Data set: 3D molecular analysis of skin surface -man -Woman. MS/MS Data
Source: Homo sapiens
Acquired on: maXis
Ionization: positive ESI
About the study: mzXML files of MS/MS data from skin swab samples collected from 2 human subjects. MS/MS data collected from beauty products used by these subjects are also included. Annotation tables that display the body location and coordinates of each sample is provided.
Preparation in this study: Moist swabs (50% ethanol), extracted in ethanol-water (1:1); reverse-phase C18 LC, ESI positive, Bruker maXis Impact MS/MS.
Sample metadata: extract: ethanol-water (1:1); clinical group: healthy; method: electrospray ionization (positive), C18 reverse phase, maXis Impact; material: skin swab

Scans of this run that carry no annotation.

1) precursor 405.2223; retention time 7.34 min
91.055(13)
238.055(10)
252.881(3)
255.951(5)
271.237(8)
272.750(13)
290.348(13)
293.163(10)
297.256(9)
325.181(12)
325.271(100)
325.318(14)
325.378(6)
325.689(7)
326.273(22)
326.981(7)
327.035(4)
327.990(6)
328.375(6)
331.126(11)
336.285(10)
337.103(17)
376.310(4)
387.790(6)
391.338(9)
393.834(6)
403.183(8)
403.267(9)

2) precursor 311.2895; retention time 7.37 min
92.062(78)
107.090(76)
123.119(73)
143.173(49)
149.135(98)
152.022(80)
157.122(92)
177.160(55)
195.173(69)
223.204(78)
227.248(57)
244.853(27)
257.051(86)
266.245(27)
273.178(65)
294.289(76)
309.157(100)
309.246(49)
309.770(84)

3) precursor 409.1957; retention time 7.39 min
114.887(5)
220.908(8)
232.942(9)
256.094(10)
265.194(10)
273.178(8)
292.210(17)
295.204(6)
327.237(12)
332.355(8)
341.161(8)
346.149(9)
346.197(11)
367.124(5)
367.253(27)
368.254(7)
370.415(2)
371.251(7)
376.828(7)
378.755(9)
386.221(7)
393.230(11)
401.654(4)
403.211(13)
406.158(6)
407.211(10)
407.382(8)
409.198(100)

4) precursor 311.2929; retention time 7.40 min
91.997(100)
107.088(61)
109.145(37)
110.928(35)
115.088(61)
161.098(56)
163.138(60)
167.097(70)
197.913(37)
205.194(81)
216.075(18)
259.244(61)
267.168(86)
268.187(68)
273.043(65)
273.189(82)
291.261(60)
293.282(96)
309.122(60)
309.244(54)

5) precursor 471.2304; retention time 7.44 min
104.041(8)
141.101(8)
143.089(9)
194.109(6)
205.217(12)
268.996(8)
275.168(7)
287.192(7)
305.253(8)
307.266(6)
308.265(7)
321.245(8)
323.256(8)
367.276(6)
382.229(5)
391.286(6)
394.276(8)
413.300(7)
427.201(6)
445.145(7)
454.335(9)
468.277(7)
468.312(8)
469.156(5)
469.295(6)
469.333(6)
469.394(7)
471.236(100)

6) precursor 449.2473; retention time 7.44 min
141.021(16)
157.171(11)
186.094(17)
209.263(15)
235.223(11)
264.921(14)
273.266(13)
288.175(16)
311.249(12)
313.247(15)
313.272(13)
339.248(14)
347.316(11)
369.297(100)
370.300(30)
372.306(13)
374.325(11)
389.250(13)
393.056(11)
405.179(13)
405.308(14)
409.201(31)
410.196(15)
411.288(12)
411.377(13)
417.226(20)
447.179(11)
447.293(11)

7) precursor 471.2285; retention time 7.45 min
142.913(67)
142.939(95)
148.999(60)
155.102(72)
159.124(62)
185.096(70)
191.178(83)
211.060(67)
217.082(72)
279.230(62)
288.925(65)
299.277(62)
303.236(85)
316.227(67)
325.223(90)
325.310(65)
336.825(78)
337.692(100)
339.292(62)
376.051(72)
399.264(60)
410.215(63)
411.207(73)
453.303(68)
454.401(67)
468.243(67)
468.411(67)
468.975(67)

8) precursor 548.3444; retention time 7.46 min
163.006(56)
200.035(34)
226.951(30)
263.122(36)
291.098(31)
297.246(31)
312.286(31)
367.265(41)
377.175(41)
411.194(35)
435.925(32)
445.275(35)
449.254(41)
477.190(40)
509.979(42)
515.365(34)
517.328(45)
528.332(46)
531.099(32)
534.052(48)
545.171(32)
545.344(30)
545.404(32)
545.868(100)
546.185(35)
546.310(36)
546.400(68)
546.585(46)

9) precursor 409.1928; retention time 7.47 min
101.064(92)
203.183(100)
225.117(92)
229.172(94)
255.139(73)
262.946(69)
308.163(96)
311.260(46)
321.723(46)
334.313(73)
340.962(60)
344.239(21)
351.054(37)
351.293(90)
373.128(48)
377.268(67)
384.068(58)
388.115(56)
392.366(69)
393.356(60)
407.349(75)

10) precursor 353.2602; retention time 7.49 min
131.087(68)
158.131(49)
195.106(38)
195.139(56)
217.003(51)
227.195(6)
237.015(42)
243.214(74)
286.140(34)
295.286(56)
298.190(56)
301.167(32)
302.681(79)
303.135(43)
313.293(58)
319.257(36)
321.269(60)
328.361(70)
331.223(47)
331.297(100)
333.215(12)
335.282(34)
351.222(57)
351.281(30)

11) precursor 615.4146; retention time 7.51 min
159.083(20)
174.113(27)
177.120(23)
246.181(22)
299.308(24)
305.208(28)
333.179(18)
365.128(18)
397.313(22)
425.249(20)
440.358(26)
448.283(23)
451.250(18)
454.337(18)
502.796(18)
503.296(20)
513.307(18)
545.167(21)
549.334(18)
571.306(20)
581.863(30)
585.407(20)
594.389(19)
600.977(24)
606.023(29)
612.392(31)
613.314(21)
615.422(100)

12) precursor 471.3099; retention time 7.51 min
95.083(28)
160.011(29)
210.119(32)
218.083(32)
220.231(32)
245.151(33)
254.129(41)
277.176(28)
300.742(37)
309.181(34)
345.246(27)
347.246(28)
353.228(29)
353.265(29)
368.295(26)
373.194(31)
379.871(32)
391.290(33)
391.343(100)
400.270(26)
438.286(60)
453.338(33)
453.377(26)
467.933(41)
468.795(29)
469.309(49)
469.789(55)
469.805(33)

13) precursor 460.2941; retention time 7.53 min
121.069(2)
143.108(2)
153.826(2)
168.079(2)
197.222(2)
205.086(2)
285.242(2)
299.711(2)
306.896(2)
308.097(2)
310.239(2)
324.276(2)
339.251(2)
339.333(6)
351.155(3)
351.700(2)
362.240(2)
426.296(2)
430.704(3)
449.306(4)
449.333(4)
449.800(3)
457.290(2)
457.333(4)
457.825(4)
458.314(3)
458.409(3)
460.300(100)

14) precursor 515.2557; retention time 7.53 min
187.004(49)
189.158(49)
215.063(45)
251.124(69)
264.141(78)
273.131(61)
328.152(51)
347.257(52)
355.280(71)
377.141(52)
391.274(80)
422.143(72)
427.238(69)
452.058(51)
454.363(48)
473.273(46)
479.024(35)
479.791(26)
482.336(58)
482.809(100)
483.797(63)
490.787(38)
496.411(48)
500.286(51)
510.735(31)
513.261(66)
513.341(49)

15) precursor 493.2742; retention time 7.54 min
104.902(11)
207.189(12)
226.954(13)
239.029(19)
276.159(20)
288.915(12)
289.223(12)
305.291(11)
327.398(15)
327.759(15)
337.092(12)
337.234(17)
374.806(19)
380.286(13)
404.262(16)
410.940(13)
413.276(12)
413.321(100)
414.328(33)
415.327(14)
416.905(13)
447.347(14)
460.290(37)
461.009(16)
473.893(15)
491.250(12)
491.331(23)
493.273(17)

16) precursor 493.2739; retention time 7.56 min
95.089(14)
211.101(7)
239.947(8)
247.047(6)
255.203(9)
273.197(9)
292.921(8)
305.180(6)
314.224(8)
332.134(7)
349.032(10)
353.277(9)
410.033(7)
410.158(9)
413.322(100)
413.463(8)
414.187(8)
414.264(6)
414.328(16)
415.326(9)
417.755(6)
460.301(9)
460.813(12)
461.301(8)
475.389(8)
489.822(10)
490.306(15)
491.352(15)

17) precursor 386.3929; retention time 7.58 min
101.113(18)
102.118(20)
123.117(17)
135.056(20)
145.101(18)
150.119(20)
166.820(25)
176.070(19)
203.175(30)
289.074(26)
303.979(22)
304.256(19)
313.089(17)
316.780(16)
329.314(17)
338.382(23)
339.384(17)
348.156(18)
351.393(63)
368.385(100)
369.236(27)
369.397(33)
370.300(19)
370.387(16)
371.232(18)
378.267(25)
384.197(22)
384.287(18)

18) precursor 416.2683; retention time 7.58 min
147.086(60)
229.194(67)
265.162(72)
281.047(54)
295.270(61)
309.686(88)
313.202(51)
316.738(74)
322.138(75)
349.275(100)
353.042(53)
353.689(88)
357.340(77)
367.678(46)
376.214(54)
391.193(47)
395.320(44)
398.040(47)
405.288(88)
405.777(77)
413.315(84)
413.771(61)
413.977(98)
414.167(46)
414.289(89)
414.317(53)
414.382(54)

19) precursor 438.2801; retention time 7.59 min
111.117(69)
138.024(80)
159.169(31)
258.319(95)
285.277(66)
294.224(55)
297.215(73)
302.184(84)
306.242(61)
327.079(59)
329.304(59)
337.254(58)
358.180(55)
367.964(56)
376.126(45)
380.209(50)
397.187(59)
399.320(55)
400.184(55)
405.188(45)
413.127(72)
421.258(61)
421.327(44)
421.433(53)
423.356(44)
427.770(100)
435.324(31)
436.302(81)

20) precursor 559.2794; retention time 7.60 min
142.937(12)
183.109(8)
184.953(7)
193.135(8)
233.070(10)
239.091(12)
263.127(9)
277.183(9)
283.180(8)
305.171(10)
309.784(9)
388.681(7)
391.220(7)
391.283(13)
411.313(9)
430.388(12)
450.207(10)
455.349(7)
455.400(7)
456.339(10)
466.548(7)
504.722(11)
517.352(7)
518.385(8)
557.299(10)
557.341(14)
557.373(22)
559.288(100)

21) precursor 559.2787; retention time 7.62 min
119.091(48)
123.051(41)
142.934(36)
151.037(32)
177.112(65)
185.126(28)
227.020(37)
241.145(35)
249.153(39)
265.154(28)
283.182(47)
283.929(47)
284.174(53)
286.289(30)
340.282(31)
355.292(36)
359.264(41)
389.237(41)
399.288(37)
479.394(100)
480.423(41)
489.346(34)
489.579(60)
492.459(39)
499.360(42)
545.050(31)
557.374(32)
557.602(46)

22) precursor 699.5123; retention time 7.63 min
119.085(46)
120.088(49)
131.088(41)
165.132(50)
177.107(33)
226.942(50)
255.174(49)
295.221(40)
319.189(43)
337.096(33)
354.283(48)
362.209(36)
363.267(48)
365.132(50)
486.282(42)
509.346(37)
510.370(34)
514.353(38)
541.330(44)
606.689(44)
633.450(100)
634.469(72)
646.911(41)
655.429(38)
661.440(35)
679.456(37)
680.370(34)
696.458(60)

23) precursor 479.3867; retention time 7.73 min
133.088(64)
135.104(48)
195.120(82)
226.957(68)
239.149(65)
283.176(64)
283.259(53)
285.284(70)
288.914(58)
301.180(55)
322.276(62)
346.204(51)
347.308(51)
391.349(33)
401.330(51)
409.320(47)
413.308(64)
438.288(58)
438.888(44)
439.326(74)
443.353(51)
443.386(32)
443.734(65)
445.732(62)
446.232(85)
464.245(62)
477.223(100)
477.343(64)

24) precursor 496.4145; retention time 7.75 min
133.086(32)
167.074(19)
185.074(30)
192.112(21)
196.987(29)
202.104(23)
226.948(100)
244.121(25)
247.172(23)
283.182(23)
285.279(25)
325.277(30)
348.991(28)
377.310(21)
378.332(22)
381.289(21)
425.281(19)
461.317(19)
473.239(26)
476.342(24)
479.397(37)
481.359(26)
482.344(19)
493.064(31)
493.346(36)
494.337(19)
494.555(19)
496.409(33)

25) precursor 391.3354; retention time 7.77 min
101.040(8)
125.132(21)
127.144(28)
128.950(8)
131.091(22)
133.088(24)
133.906(22)
135.050(28)
139.153(20)
141.165(32)
176.167(19)
177.112(23)
178.870(12)
195.126(45)
241.179(22)
252.874(18)
277.215(25)
285.286(19)
300.231(14)
305.051(18)
325.264(27)
347.309(18)
349.259(19)
373.243(18)
388.382(14)
389.394(17)
391.339(100)

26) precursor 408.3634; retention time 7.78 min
142.115(54)
171.142(34)
172.149(55)
173.140(47)
195.125(44)
196.130(38)
206.931(32)
208.848(33)
215.104(37)
317.204(41)
319.193(43)
352.327(17)
369.235(29)
391.337(100)
392.078(29)
392.342(77)
392.421(22)
393.790(22)
395.419(30)

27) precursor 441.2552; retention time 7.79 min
125.061(12)
142.939(14)
149.125(8)
186.007(7)
223.138(9)
268.171(6)
278.852(7)
305.142(12)
316.383(6)
328.001(3)
330.286(7)
357.287(5)
367.151(12)
373.220(8)
376.809(5)
377.307(8)
385.270(9)
412.447(5)
421.277(7)
426.297(4)
434.692(8)
438.293(7)
438.405(8)
438.801(12)
439.306(8)
439.364(8)
439.427(9)
441.261(100)

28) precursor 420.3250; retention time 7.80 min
118.972(18)
133.980(13)
136.101(12)
164.111(16)
170.913(27)
171.101(12)
171.139(100)
172.139(13)
172.157(15)
188.046(12)
223.132(13)
272.244(12)
283.273(15)
305.243(13)
314.252(11)
337.275(12)
339.296(13)
352.054(10)
355.300(11)
375.338(12)
379.169(10)
382.217(12)
401.231(13)
403.287(12)
404.326(13)
414.852(11)
418.292(18)
420.325(13)

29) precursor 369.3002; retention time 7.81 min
137.134(4)
146.847(6)
184.882(5)
189.810(7)
198.782(3)
211.159(3)
227.990(7)
232.769(4)
233.994(7)
243.953(4)
253.087(3)
280.319(8)
289.948(4)
301.215(2)
307.228(6)
314.079(6)
331.300(4)
333.128(9)
336.720(5)
353.235(5)
363.127(4)
366.907(2)
367.146(11)
367.204(5)
367.231(4)
367.273(9)
369.297(100)

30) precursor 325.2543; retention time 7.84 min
93.068(78)
115.043(89)
132.998(93)
137.129(98)
139.889(83)
245.233(78)
245.255(39)
247.122(100)
283.243(54)
284.302(74)
307.260(72)
321.852(52)
